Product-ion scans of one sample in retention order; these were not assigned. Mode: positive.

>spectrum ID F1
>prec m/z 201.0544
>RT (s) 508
m/z (Th),RelativeIntensity
55.9346,170
70.9578,115
88.9684,63
89.9397,89
96.9608,999
107.9502,129
113.9634,158
114.9711,277
117.9346,284
124.9670,105
128.9505,852
129.9519,73
135.9452,190
137.9640,254
138.9718,75
141.9585,129
158.9609,428
159.9459,122
159.9645,73
161.0117,60
182.9617,81

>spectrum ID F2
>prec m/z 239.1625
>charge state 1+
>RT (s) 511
m/z (Th),RelativeIntensity
59.0492,280
103.0747,50
105.0333,999
163.0751,601

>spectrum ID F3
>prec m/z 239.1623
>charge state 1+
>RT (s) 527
m/z (Th),RelativeIntensity
59.0491,310
87.0259,41
105.0333,999
123.0436,71
135.0437,109
157.0225,102
160.9903,119
163.0749,759
166.0275,117
209.0124,52

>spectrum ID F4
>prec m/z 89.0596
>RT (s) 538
m/z (Th),RelativeIntensity
61.0284,262
70.0651,716
72.0444,999
72.0807,573
89.0596,206

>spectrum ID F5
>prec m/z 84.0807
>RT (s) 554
m/z (Th),RelativeIntensity
55.0543,260
84.0805,999

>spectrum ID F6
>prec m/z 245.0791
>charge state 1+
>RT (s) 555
m/z (Th),RelativeIntensity
61.0112,163
74.8757,182
125.0967,199
245.0814,999

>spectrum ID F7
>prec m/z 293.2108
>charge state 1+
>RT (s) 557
m/z (Th),RelativeIntensity
115.0387,212
129.0180,189
157.0493,999

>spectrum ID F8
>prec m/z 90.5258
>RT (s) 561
m/z (Th),RelativeIntensity
56.9650,999
65.0385,184
72.0805,458

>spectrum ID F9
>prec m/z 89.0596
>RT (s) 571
m/z (Th),RelativeIntensity
61.0284,576
70.0650,658
72.0444,999
72.0807,181
89.0594,201

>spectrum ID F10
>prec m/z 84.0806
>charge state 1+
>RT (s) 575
m/z (Th),RelativeIntensity
56.0496,306
84.0805,999

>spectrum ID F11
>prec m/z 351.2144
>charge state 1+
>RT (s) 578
m/z (Th),RelativeIntensity
80.1021,63
119.8580,64
131.0491,107
152.9660,66
198.8006,75
205.0026,67
246.9353,74
283.0630,104
287.0914,107
351.2122,999

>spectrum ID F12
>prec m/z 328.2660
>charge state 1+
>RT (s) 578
m/z (Th),RelativeIntensity
75.0260,888
93.0360,53
98.9840,999
108.8824,42
117.0729,43
135.0806,48
137.0597,99
163.0755,100
205.0860,219
247.0974,67
286.2195,72
318.1242,48

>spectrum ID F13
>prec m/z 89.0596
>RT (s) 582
m/z (Th),RelativeIntensity
61.0285,265
70.0649,999
72.0441,870
72.0806,361

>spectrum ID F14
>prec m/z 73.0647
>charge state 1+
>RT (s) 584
m/z (Th),RelativeIntensity
55.2450,127
73.0647,999

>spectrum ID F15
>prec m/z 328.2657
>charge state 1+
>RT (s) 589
m/z (Th),RelativeIntensity
75.0259,681
93.0364,46
98.9840,710
117.0727,60
229.0848,304
246.0542,43
248.0583,389
257.0642,771
258.0706,59
266.0692,999
267.0738,57
275.0745,101
285.0427,184
286.2199,45
303.0528,110

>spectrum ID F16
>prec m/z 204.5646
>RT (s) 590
m/z (Th),RelativeIntensity
57.0699,106
96.9608,93
128.9502,78
143.1064,44
149.0230,999
152.0305,116
161.0357,86

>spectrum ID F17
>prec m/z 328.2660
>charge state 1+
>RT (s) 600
m/z (Th),RelativeIntensity
75.0259,999
93.0363,95
98.9841,594
117.0728,149
286.2197,125

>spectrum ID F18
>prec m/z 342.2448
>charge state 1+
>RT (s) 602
m/z (Th),RelativeIntensity
59.8916,52
65.9577,62
75.0259,999
82.9710,73
105.0337,85
117.0725,103
163.0750,122
301.1413,433

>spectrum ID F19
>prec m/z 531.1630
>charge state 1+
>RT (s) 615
m/z (Th),RelativeIntensity
74.0854,80
137.0596,999
151.0388,300
153.0545,76
175.0379,84
189.0179,659
189.0902,103
229.0867,109
239.7849,76
243.0644,98
271.0962,79
281.0811,271
285.0744,103
323.1287,93
359.1313,85
435.7998,79

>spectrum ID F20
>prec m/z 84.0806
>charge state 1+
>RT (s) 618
m/z (Th),RelativeIntensity
56.0495,340
84.0805,999

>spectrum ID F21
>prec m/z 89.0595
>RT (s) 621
m/z (Th),RelativeIntensity
70.0650,854
72.0443,999
72.0805,247

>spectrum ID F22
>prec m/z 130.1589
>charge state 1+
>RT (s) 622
m/z (Th),RelativeIntensity
72.9371,47
77.9987,120
87.0040,100
89.0596,71
111.9683,41
112.9667,195
113.9636,999
127.9793,82
130.1590,72

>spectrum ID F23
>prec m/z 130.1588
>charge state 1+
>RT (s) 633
m/z (Th),RelativeIntensity
68.9934,43
72.9370,51
77.9986,124
87.0039,88
89.0595,44
111.9682,47
112.9665,128
113.9634,999
127.9790,74
130.1587,47

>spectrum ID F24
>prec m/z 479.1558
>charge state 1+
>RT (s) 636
m/z (Th),RelativeIntensity
231.1014,548
232.1050,152
251.0673,999
252.0706,61

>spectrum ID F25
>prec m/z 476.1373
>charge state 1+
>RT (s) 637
m/z (Th),RelativeIntensity
229.0857,999
230.0890,667
231.1025,273

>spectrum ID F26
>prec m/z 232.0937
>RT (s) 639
m/z (Th),RelativeIntensity
175.0388,999
176.0421,206

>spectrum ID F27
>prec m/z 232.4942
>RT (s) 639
m/z (Th),RelativeIntensity
175.0389,365
176.0422,999
177.0440,107

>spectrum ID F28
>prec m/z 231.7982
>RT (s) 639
m/z (Th),RelativeIntensity
175.0388,999
176.0422,158

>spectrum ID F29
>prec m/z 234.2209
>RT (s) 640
m/z (Th),RelativeIntensity
56.0830,78
125.9183,97
136.8468,94
173.0810,142
176.0420,376
177.0440,999
216.1455,88
217.1068,693

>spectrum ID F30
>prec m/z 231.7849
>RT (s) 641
m/z (Th),RelativeIntensity
175.0388,999
176.0418,158
213.0813,70
216.0680,57

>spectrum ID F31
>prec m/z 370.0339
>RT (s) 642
m/z (Th),RelativeIntensity
285.0202,999
286.0237,103
301.0157,91
303.0292,132
329.0086,389
347.0196,64

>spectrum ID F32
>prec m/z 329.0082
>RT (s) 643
m/z (Th),RelativeIntensity
75.0259,999
76.0255,52
93.0365,69
117.0727,170
286.2191,157
287.2216,55
304.2292,78

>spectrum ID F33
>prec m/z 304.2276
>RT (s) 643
m/z (Th),RelativeIntensity
75.0259,85
286.2191,999
287.2214,116
304.2295,431

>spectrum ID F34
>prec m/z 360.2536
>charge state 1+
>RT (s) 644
m/z (Th),RelativeIntensity
75.0260,999
109.1011,49
117.0728,121
118.0315,149
131.0522,61
163.0750,63
182.1905,113
183.1746,48
256.2089,237
286.2192,42

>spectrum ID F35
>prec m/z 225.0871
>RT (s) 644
m/z (Th),RelativeIntensity
96.9607,289
97.9689,98
98.9610,65
99.9689,156
105.0333,66
113.9634,293
114.9713,87
117.9796,71
128.9505,314
137.9639,103
139.9878,112
141.9586,187
143.9590,181
165.0701,121
172.0255,134
181.0309,95
183.0324,117
192.0387,137
197.0959,399
198.0997,54
213.0542,999
214.0574,234
225.0909,116

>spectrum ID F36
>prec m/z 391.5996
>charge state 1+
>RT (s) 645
m/z (Th),RelativeIntensity
149.0233,999
150.0269,55
213.0548,413
214.0580,47
229.0856,626
230.0888,199
256.0454,299
258.0180,51
265.0505,509
274.0564,160
281.0642,46
301.0160,115
370.0853,93

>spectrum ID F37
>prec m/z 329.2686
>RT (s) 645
m/z (Th),RelativeIntensity
75.0260,999
76.0255,71
93.0365,77
98.9839,54
117.0728,161
286.2191,145
287.2224,55
304.2299,73

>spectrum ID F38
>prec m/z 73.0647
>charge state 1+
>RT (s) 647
m/z (Th),RelativeIntensity
58.2812,144
73.0646,999

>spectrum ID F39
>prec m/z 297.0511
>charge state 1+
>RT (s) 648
m/z (Th),RelativeIntensity
79.0547,55
103.0635,62
149.0235,320
162.0293,65
213.0552,345
223.0765,62
241.0855,755
256.0441,572
265.0504,999
272.0580,97
274.0557,447

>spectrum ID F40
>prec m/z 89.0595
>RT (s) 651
m/z (Th),RelativeIntensity
61.0285,190
70.0651,688
72.0442,999
72.0807,355
89.0596,159

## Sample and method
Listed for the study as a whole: Aspergillaceae sp., Meruliaceae sp.
Acquired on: Q Exactive Plus
Method: reverse phase LC-MS/MS, Q Exactive Plus
Extract: ethanol swab extract
Material: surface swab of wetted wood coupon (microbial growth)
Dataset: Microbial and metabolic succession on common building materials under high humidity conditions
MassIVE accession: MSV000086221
